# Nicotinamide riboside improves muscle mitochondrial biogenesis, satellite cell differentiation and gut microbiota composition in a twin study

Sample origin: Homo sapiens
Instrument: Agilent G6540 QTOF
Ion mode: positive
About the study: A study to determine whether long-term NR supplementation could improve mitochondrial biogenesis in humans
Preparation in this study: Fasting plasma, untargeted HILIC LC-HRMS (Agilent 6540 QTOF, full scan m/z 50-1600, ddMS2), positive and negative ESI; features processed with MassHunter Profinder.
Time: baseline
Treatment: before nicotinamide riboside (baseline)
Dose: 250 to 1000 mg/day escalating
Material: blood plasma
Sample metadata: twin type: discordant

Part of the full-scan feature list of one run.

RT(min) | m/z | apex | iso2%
11.00 | 199.126 | 4.3e2 | -
11.00 | 440.380 | 4.1e2 | -
11.00 | 237.232 | 3.9e2 | -
11.01 | 162.129 | 3.9e2 | -
11.02 | 239.148 | 7.6e2 | -
11.02 | 243.208 | 5.3e2 | -
11.02 | 508.545 | 4.0e2 | -
11.03 | 172.169 | 5.2e2 | -
11.03 | 484.402 | 4.9e2 | -
11.04 | 337.328 | 7.7e2 | -
11.04 | 484.411 | 5.0e2 | -
11.04 | 107.070 | 4.8e2 | -
11.04 | 498.402 | 4.0e2 | -
11.05 | 193.142 | 5.1e2 | -
11.06 | 279.161 | 6.6e2 | -
11.07 | 239.151 | 7.1e2 | -
11.07 | 676.677 | 6.4e2 | -
11.07 | 620.369 | 5.3e2 | -
11.08 | 283.178 | 7.1e2 | -
11.08 | 462.321 | 5.4e2 | -
11.08 | 223.990 | 4.7e2 | -
11.08 | 83.060 | 4.4e2 | -
11.10 | 306.279 | 6.8e2 | -
11.10 | 92.933 | 6.6e2 | -
11.10 | 593.600 | 3.8e2 | -
11.11 | 239.081 | 1.2e3 | -
11.11 | 125.108 | 7.3e2 | -
11.11 | 322.287 | 6.9e2 | -
11.12 | 372.275 | 7.5e2 | -
11.12 | 673.530 | 4.6e2 | -
11.13 | 133.077 | 5.6e2 | -
11.13 | 245.194 | 5.6e2 | -
11.13 | 454.376 | 5.5e2 | -
11.13 | 585.478 | 4.1e2 | -
11.14 | 363.311 | 1.1e3 | -
11.14 | 924.018 | 5.1e2 | -
11.14 | 410.366 | 4.0e2 | -
11.15 | 251.156 | 6.5e2 | -
11.15 | 365.345 | 5.8e2 | -
11.15 | 408.331 | 5.2e2 | -
11.15 | 319.282 | 4.9e2 | -
11.15 | 240.196 | 4.9e2 | -
11.15 | 255.207 | 4.5e2 | -
11.15 | 396.360 | 4.5e2 | -
11.15 | 235.133 | 3.8e2 | -
11.16 | 325.202 | 5.9e2 | -
11.16 | 256.228 | 5.4e2 | -
11.16 | 665.460 | 5.3e2 | -
11.16 | 228.231 | 5.0e2 | -
11.16 | 297.240 | 4.8e2 | -
11.17 | 396.332 | 4.4e2 | -
11.17 | 198.186 | 4.0e2 | -
11.18 | 340.352 | 1.7e3 | -
11.18 | 234.097 | 6.7e2 | -
11.18 | 322.280 | 5.8e2 | -
11.18 | 211.168 | 4.3e2 | -
11.19 | 216.196 | 7.7e2 | -
11.19 | 138.103 | 5.3e2 | -
11.19 | 256.175 | 5.3e2 | -
11.19 | 272.258 | 5.0e2 | -
11.19 | 223.215 | 4.9e2 | -
11.20 | 169.086 | 6.0e2 | -
11.20 | 410.352 | 5.0e2 | -
11.20 | 572.458 | 4.5e2 | -
11.20 | 392.345 | 4.0e2 | -
11.21 | 585.474 | 8.3e2 | -
11.21 | 372.347 | 6.4e2 | -
11.21 | 354.340 | 5.3e2 | -
11.21 | 230.175 | 5.2e2 | -
11.21 | 298.047 | 4.9e2 | -
11.21 | 153.138 | 4.5e2 | -
11.21 | 195.187 | 4.5e2 | -
11.21 | 558.448 | 4.3e2 | -
11.22 | 226.124 | 6.1e2 | -
11.22 | 364.307 | 6.1e2 | -
11.22 | 711.213 | 3.8e2 | -
11.23 | 354.336 | 7.0e2 | -
11.23 | 429.336 | 5.3e2 | -
11.24 | 267.171 | 4.9e2 | -
11.24 | 484.380 | 4.0e2 | -
11.24 | 252.123 | 4.0e2 | -
11.25 | 385.350 | 8.4e2 | -
11.25 | 759.573 | 6.1e2 | -
11.25 | 283.175 | 5.7e2 | -
11.25 | 255.207 | 5.3e2 | -
11.25 | 352.323 | 5.1e2 | -
11.25 | 272.260 | 4.5e2 | -
11.27 | 421.354 | 4.5e2 | -
11.27 | 343.297 | 3.8e2 | -
11.28 | 256.263 | 6.5e2 | -
11.28 | 244.263 | 4.9e2 | -
11.28 | 211.089 | 4.5e2 | -
11.29 | 337.325 | 9.3e2 | -
11.30 | 347.315 | 7.5e2 | -
11.30 | 758.571 | 6.5e2 | -
11.30 | 283.177 | 6.4e2 | -
11.30 | 290.283 | 5.7e2 | -
11.31 | 256.176 | 6.4e2 | -
11.31 | 313.328 | 4.4e2 | -
11.31 | 367.375 | 3.8e2 | -
